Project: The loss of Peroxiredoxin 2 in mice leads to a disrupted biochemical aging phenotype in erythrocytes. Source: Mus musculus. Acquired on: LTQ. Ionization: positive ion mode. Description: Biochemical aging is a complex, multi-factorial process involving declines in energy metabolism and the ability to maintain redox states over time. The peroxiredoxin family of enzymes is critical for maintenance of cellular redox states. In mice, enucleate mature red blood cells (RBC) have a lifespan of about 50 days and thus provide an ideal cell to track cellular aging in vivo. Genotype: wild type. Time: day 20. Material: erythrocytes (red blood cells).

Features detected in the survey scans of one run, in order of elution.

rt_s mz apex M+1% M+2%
280 633.5 1.9e4 - -
280 524.9 1.9e4 - -
280 652.6 1.8e4 - -
281 532.4 2.5e4 - -
281 661.0 2.5e4 67 -
281 321.2 1.9e4 - -
281 522.9 1.7e4 - -
281 241.0 7.3e4 - -
281 245.1 5.5e4 - -
281 281.3 2.9e4 - -
281 286.1 2.5e4 - -
281 527.9 1.8e4 - -
281 537.9 1.3e4 - -
281 663.3 1.2e4 - -
281 534.3 1.1e4 - -
281 550.2 4.9e4 46 -
281 542.3 3.9e4 - -
281 672.3 3.4e4 - -
281 282.1 2.3e4 - -
281 685.1 1.8e4 - -
281 339.1 1.6e4 - -
281 659.1 1.4e4 - -
281 407.8 1.4e4 - -
281 664.2 1.2e4 - -
281 379.2 1.2e4 - -
282 684.0 2.3e4 - -
282 552.0 2.0e4 - -
282 674.4 2.0e4 29 -
282 406.1 1.4e4 - -
282 676.3 1.2e4 54 -
282 558.9 5.6e4 - -
282 560.8 4.8e4 45 -
282 559.8 3.7e4 - -
282 681.4 1.6e4 - -
282 154.2 1.4e4 - -
282 405.1 1.3e4 - -
282 436.0 1.2e4 - -
283 826.7 7.1e4 - -
283 567.8 7.0e4 - -
283 315.2 5.1e4 - -
283 453.9 4.8e4 33 -
283 705.1 3.8e4 - -
283 431.3 3.0e4 - -
283 447.3 2.0e4 - -
283 274.1 1.8e4 - -
283 563.5 1.7e4 - -
283 554.0 1.7e4 - -
283 713.0 1.7e4 - -
283 495.8 1.6e4 - -
283 494.4 1.3e4 - -
283 344.2 1.3e4 - -
283 512.2 1.2e4 - -
283 443.3 1.1e4 - -
283 576.5 8.0e4 - -
283 568.6 7.8e4 - -
283 825.9 6.1e4 - -
283 104.2 5.5e4 - -
283 359.3 4.8e4 - -
283 273.2 3.6e4 - -
283 718.5 3.2e4 - -
283 433.3 3.1e4 46 -
283 717.4 3.1e4 - -
283 523.8 2.8e4 - -
283 461.3 2.6e4 29 -
283 343.3 2.5e4 - -
283 564.2 2.2e4 - -
283 439.5 2.0e4 - -
283 735.0 1.8e4 - -
283 692.4 1.8e4 - -
283 425.3 1.6e4 - -
283 342.2 1.5e4 - -
283 708.6 1.5e4 - -
283 357.2 1.3e4 - -
283 353.3 1.3e4 - -
283 809.6 1.2e4 - -
283 349.3 1.2e4 - -
283 470.2 1.2e4 - -
283 679.4 1.2e4 - -
283 698.9 1.2e4 - -
283 429.1 1.2e4 - -
283 415.3 1.2e4 - -
284 577.5 7.5e4 - -
284 411.7 7.3e4 - -
284 716.0 5.8e4 - -
284 581.9 5.4e4 41 28
284 445.3 5.2e4 26 -
284 722.8 3.5e4 - -
284 571.6 2.5e4 - -
284 566.2 2.0e4 - -
284 580.8 2.0e4 - -
284 309.1 1.7e4 - -
284 725.2 1.6e4 - -
284 714.3 1.5e4 - -
284 440.2 8.1e4 - -
284 727.2 5.3e4 48 -
284 548.2 5.2e4 - -
284 590.7 4.8e4 - -
284 589.2 3.2e4 - -
284 749.1 8.5e4 44 -
284 738.2 8.1e4 42 25
284 734.0 4.1e4 - -
285 604.7 6.3e4 - -
285 602.2 3.2e4 - -
285 751.4 3.2e4 - -
285 412.5 2.3e4 - -
285 755.2 1.3e4 - -
285 467.0 1.2e4 - -
285 484.2 8.5e4 22 -
285 760.3 8.3e4 55 -
285 608.3 5.6e4 - -
285 610.0 4.9e4 - -
285 606.3 4.0e4 - -
285 609.4 3.7e4 - -
285 489.5 2.8e4 - -
285 601.4 2.7e4 - -
285 513.3 1.6e4 - -
286 610.4 7.0e4 - -
286 771.3 5.8e4 - -
286 772.4 5.4e4 - -
286 489.3 5.4e4 39 17
286 618.1 3.5e4 - -
286 520.2 3.2e4 - -
286 736.3 1.6e4 - -
286 754.0 1.4e4 - -
286 327.5 1.2e4 - -
286 635.5 8.0e4 - -
286 626.8 7.8e4 - -
286 793.0 7.5e4 - -
286 782.1 7.1e4 - -
286 175.0 6.2e4 - -
286 529.3 5.9e4 55 -
286 784.6 5.7e4 - -
286 615.7 5.6e4 - -
286 778.1 4.2e4 16 -
286 520.9 4.1e4 - -
286 619.0 3.7e4 - -
286 329.3 2.7e4 - -
286 433.3 2.6e4 - -
286 524.5 2.0e4 - -
286 510.1 2.0e4 - -
286 317.2 1.9e4 - -
286 511.0 1.7e4 - -
286 504.6 1.7e4 - -
286 398.1 1.5e4 - -
286 761.9 1.4e4 - -
286 668.1 1.4e4 - -
286 360.3 1.4e4 - -
286 390.3 1.3e4 - -
286 508.9 1.3e4 - -
286 535.6 9.0e4 - -
286 804.1 8.8e4 54 -
286 536.5 7.3e4 46 -
286 626.1 5.4e4 - -
286 307.1 4.9e4 - -
286 527.6 4.9e4 - -
286 624.3 4.8e4 - -
286 775.9 3.1e4 - -
286 780.2 2.6e4 - -
286 798.0 2.6e4 - -
286 807.9 1.9e4 - -
286 774.6 1.3e4 - -
286 293.1 1.2e4 - -
287 171.1 8.7e4 - -
287 815.4 6.5e4 28 -
287 532.5 5.8e4 - -
287 806.6 5.5e4 - -
287 307.3 5.0e4 - -
287 799.9 4.5e4 34 -
287 540.6 3.8e4 - -
287 795.4 3.4e4 - -
287 193.1 2.6e4 - -
287 517.5 1.7e4 - -
287 791.4 1.3e4 - -
287 188.0 8.7e4 - -
287 827.5 8.2e4 52 19
287 650.9 7.2e4 - -
287 654.3 7.1e4 - -
287 642.1 7.0e4 - -
287 660.2 5.4e4 - -
287 821.8 5.1e4 - -
287 547.6 4.3e4 - -
287 552.3 3.9e4 - -
287 548.6 3.9e4 - -
287 817.9 3.0e4 - -
287 802.3 2.8e4 - -
287 260.1 2.4e4 - -
287 808.9 1.9e4 - -
288 558.5 8.9e4 - -
288 158.2 8.8e4 - -
288 662.9 8.5e4 - -
288 560.1 5.5e4 - -
288 847.9 3.0e4 - -
288 540.1 2.9e4 44 -
288 813.2 1.9e4 - -
288 305.2 1.7e4 - -
288 677.3 8.6e4 - -
288 670.7 8.3e4 - -
288 554.4 7.6e4 - -
288 567.4 5.8e4 - -
288 546.9 4.2e4 - -
288 843.8 3.6e4 - -
288 266.2 3.0e4 - -
288 863.0 1.9e4 - -
288 831.4 1.9e4 - -
288 857.4 6.0e4 - -
288 272.1 5.1e4 - -
288 255.3 4.8e4 - -
288 855.0 4.6e4 24 -
289 588.6 7.0e4 - -
289 882.2 6.3e4 - -
289 596.6 6.2e4 - -
289 597.5 5.6e4 - -
289 877.2 3.1e4 - -
289 144.2 1.8e4 - -
289 383.3 1.7e4 - -
289 591.4 7.9e4 - -
289 706.1 7.5e4 - -
289 883.6 7.3e4 - -
289 599.0 6.5e4 - -
289 894.8 5.6e4 - -
289 879.3 5.6e4 - -
289 596.1 5.2e4 - -
289 904.1 4.2e4 - -
289 506.8 2.9e4 - -
289 402.5 1.6e4 - -
289 590.8 8.4e4 - -
289 707.7 7.9e4 - -
289 721.6 6.4e4 - -
289 525.2 4.0e4 - -
289 926.2 3.8e4 - -
289 240.1 3.8e4 - -
289 890.3 2.5e4 - -
289 517.9 1.8e4 - -
289 352.2 1.4e4 - -
289 919.6 1.2e4 - -
290 607.1 9.2e4 - -
290 747.9 8.3e4 - -
290 604.5 7.0e4 - -
290 740.9 6.6e4 - -
290 716.2 6.6e4 - -
290 536.7 5.8e4 - -
290 921.6 3.8e4 - -
290 529.1 2.1e4 - -
290 412.5 1.9e4 - -
290 901.5 1.6e4 - -
290 228.2 9.1e4 - -
290 739.0 8.9e4 - -
290 544.5 7.8e4 45 -
290 740.4 7.6e4 - -
290 755.6 7.3e4 - -
290 742.4 7.0e4 - -
290 547.5 6.0e4 - -
290 733.5 4.8e4 - -
290 936.5 4.7e4 94 -
290 622.4 4.7e4 - -
290 540.7 4.0e4 - -
290 282.3 3.6e4 - -
290 548.6 3.5e4 - -
290 542.2 3.3e4 - -
290 539.0 2.8e4 - -
291 561.6 7.7e4 - -
291 784.4 6.8e4 - -
291 756.5 6.6e4 - -
291 775.6 5.7e4 - -
291 557.9 4.7e4 - -
291 959.5 4.4e4 - -
291 274.3 3.8e4 - -
291 965.7 1.1e4 - -
291 807.6 8.9e4 24 -
291 658.5 6.7e4 - -
291 566.0 6.6e4 - -
291 546.9 6.4e4 - -
291 673.1 6.4e4 - -
291 559.5 6.3e4 - -
291 785.3 5.9e4 - -
291 655.6 5.7e4 - -
291 800.7 3.9e4 - -
291 447.4 3.6e4 - -
291 981.6 3.4e4 - -
291 774.1 2.8e4 - -
291 579.4 9.1e4 - -
291 824.2 8.8e4 - -
291 589.7 8.6e4 - -
291 571.9 8.3e4 - -
291 677.7 8.1e4 - -
291 584.4 8.1e4 - -
291 672.2 7.3e4 - -
291 578.3 6.4e4 - -
291 780.7 6.2e4 - -
291 657.3 5.9e4 - -
291 656.3 5.7e4 - -
291 680.4 5.6e4 - -
291 833.0 5.3e4 - -
291 679.7 5.0e4 - -
291 803.9 3.3e4 - -
291 526.3 2.9e4 - -
291 506.4 1.7e4 - -
291 502.4 1.4e4 - -
292 614.0 6.3e4 - -
292 693.5 5.8e4 - -
292 692.1 5.6e4 - -
292 598.1 5.1e4 - -
292 590.2 5.1e4 - -
292 841.9 4.5e4 - -
292 702.0 3.6e4 - -
292 834.9 3.4e4 - -
292 699.5 3.1e4 - -
292 721.1 2.8e4 - -
292 820.5 2.6e4 - -
292 461.4 2.3e4 - -
292 610.1 7.5e4 - -
292 849.5 2.8e4 - -
293 621.8 4.5e4 - -
293 651.4 3.4e4 - -
293 205.2 2.8e4 - -
293 858.3 2.2e4 - -
293 635.4 2.2e4 - -
293 402.4 1.7e4 - -
293 738.0 1.2e4 - -
293 745.5 1.2e4 - -
293 547.3 5.7e4 - -
293 503.4 5.5e4 - -
293 495.8 3.0e4 - -
293 668.8 2.4e4 - -
293 598.8 1.8e4 - -
293 549.4 1.7e4 - -
293 505.3 1.4e4 - -
293 678.4 1.4e4 - -
293 366.1 1.3e4 - -
293 311.1 1.8e4 - -
293 661.8 1.5e4 - -
293 481.1 1.3e4 - -
294 825.8 6.4e4 - -
294 431.2 6.1e4 - -
294 409.3 5.0e4 - -
294 104.2 4.9e4 - -
294 433.3 4.3e4 - -
294 259.2 4.1e4 - -
294 288.3 3.9e4 - -
294 261.2 3.7e4 - -
294 375.3 3.6e4 - -
294 495.2 3.2e4 - -
294 822.6 3.0e4 - -
294 459.3 2.8e4 - -
294 700.1 2.6e4 - -
294 533.3 2.5e4 - -
294 592.4 2.5e4 - -
294 434.3 2.5e4 - -
294 524.2 2.4e4 - -
294 416.1 2.3e4 - -
294 425.4 2.3e4 - -
294 360.3 2.1e4 - -
294 333.3 2.0e4 - -
294 490.3 1.7e4 - -
294 491.2 1.6e4 - -
294 642.1 1.1e4 - -
294 343.3 3.9e4 - -
294 838.3 2.4e4 - -
294 488.2 2.2e4 - -
294 572.3 2.1e4 - -
294 446.2 1.7e4 - -
294 444.5 1.6e4 - -
295 404.0 7.7e4 36 -
295 409.1 4.2e4 - -
295 283.2 2.7e4 - -
295 162.1 1.6e4 - -
295 218.1 7.5e4 - -
295 201.0 7.3e4 - -
295 250.0 3.8e4 - -
295 284.2 2.8e4 - -
295 574.1 2.4e4 40 -
295 628.2 1.9e4 - -
295 371.2 1.6e4 - -
295 125.1 1.1e4 - -
295 526.2 2.2e4 - -
295 747.1 2.2e4 - -
295 637.7 1.7e4 - -
295 437.1 1.2e4 - -
296 267.2 4.3e4 - -
296 227.1 3.8e4 - -
296 646.4 2.5e4 41 -
296 620.8 2.2e4 - -
296 510.3 2.0e4 - -
296 222.2 1.8e4 - -
296 312.5 1.8e4 - -
296 672.7 1.5e4 - -
296 122.2 1.3e4 - -
296 439.4 1.3e4 - -
296 304.3 9.1e4 - -
296 165.0 7.3e4 - -
296 498.2 5.7e4 44 -
296 503.3 5.6e4 42 -
296 262.0 4.7e4 - -
296 333.0 4.5e4 - -
296 525.1 2.2e4 - -
296 347.2 2.2e4 - -
296 663.4 1.7e4 - -
296 671.2 1.6e4 - -
296 412.5 1.6e4 - -
296 703.3 1.2e4 - -
